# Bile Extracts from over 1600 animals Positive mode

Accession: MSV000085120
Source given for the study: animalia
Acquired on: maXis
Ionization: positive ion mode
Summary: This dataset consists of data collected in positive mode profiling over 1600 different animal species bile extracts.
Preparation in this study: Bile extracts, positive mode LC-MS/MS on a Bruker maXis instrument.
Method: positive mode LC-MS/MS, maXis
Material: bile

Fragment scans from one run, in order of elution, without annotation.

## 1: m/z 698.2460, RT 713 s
{"mz": [134.9999, 158.9620, 226.9495, 270.9805, 294.9440, 355.9386, 494.2816, 495.2784, 496.2914, 630.2617],
 "intensity": [77, 308, 1000, 144, 60, 46, 532, 200, 56, 60]}

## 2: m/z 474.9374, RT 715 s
{"mz": [134.0148, 135.0030, 135.0564, 200.9579, 269.0367, 454.2921, 472.3000, 473.2303, 473.3003, 473.3208],
 "intensity": [55, 1000, 56, 82, 62, 65, 487, 86, 97, 142]}

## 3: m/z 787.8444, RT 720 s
{"mz": [158.9604, 175.9445, 176.0713, 184.0710, 200.9432, 226.9507, 243.9404, 311.0188, 311.9280, 327.2187],
 "intensity": [136, 75, 76, 103, 78, 1000, 149, 104, 91, 88]}

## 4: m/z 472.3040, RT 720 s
{"mz": [135.0020, 176.0380, 200.9321, 200.9563, 202.0069, 397.2746, 454.2923, 472.3039],
 "intensity": [561, 48, 48, 66, 67, 53, 97, 1000]}

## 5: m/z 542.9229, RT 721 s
{"mz": [134.9552, 135.0023, 200.9539, 202.9753, 204.0566, 213.1141, 270.9749, 271.9734, 272.9785, 477.0095],
 "intensity": [63, 1000, 198, 55, 86, 53, 110, 68, 56, 58]}

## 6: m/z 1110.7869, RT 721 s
{"mz": [135.0054, 226.9493, 270.9803, 294.9265, 362.9188, 430.9127, 498.9011, 566.8833, 634.8748, 702.8575],
 "intensity": [144, 986, 174, 213, 324, 1000, 335, 317, 209, 138]}

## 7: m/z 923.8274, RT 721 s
{"mz": [135.0036, 158.9607, 226.9494, 243.9336, 270.9689, 294.9322, 312.0298, 362.9253, 379.9080, 430.9102],
 "intensity": [206, 96, 1000, 100, 165, 96, 113, 177, 129, 115]}

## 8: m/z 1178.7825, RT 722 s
{"mz": [226.9499, 294.9326, 362.9233, 430.9149, 498.9003, 566.8798, 630.2599, 631.2636, 634.8763, 702.8563],
 "intensity": [1000, 255, 624, 662, 388, 452, 169, 137, 275, 211]}

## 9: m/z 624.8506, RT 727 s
{"mz": [158.9614, 216.9190, 218.9177, 226.9525, 393.9704, 477.9911, 539.9954, 621.8931, 622.0294, 623.0278],
 "intensity": [165, 238, 113, 396, 65, 109, 117, 69, 1000, 140]}

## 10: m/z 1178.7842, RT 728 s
{"mz": [158.9621, 226.9499, 270.9782, 294.9248, 362.9240, 430.9182, 498.8705, 498.9100, 566.8915, 634.8771],
 "intensity": [300, 1000, 240, 142, 364, 629, 142, 243, 301, 173]}

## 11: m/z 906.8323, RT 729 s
{"mz": [158.9606, 216.9255, 226.8870, 226.9509, 227.9564, 294.9375, 362.9271, 430.9093, 498.8848, 498.9103],
 "intensity": [189, 62, 45, 1000, 47, 135, 296, 283, 50, 74]}

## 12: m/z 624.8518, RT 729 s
{"mz": [135.0069, 158.9606, 200.9535, 216.9196, 218.9215, 226.9532, 540.0120, 621.9323, 622.0286, 623.0343],
 "intensity": [98, 218, 194, 185, 133, 513, 103, 112, 1000, 230]}
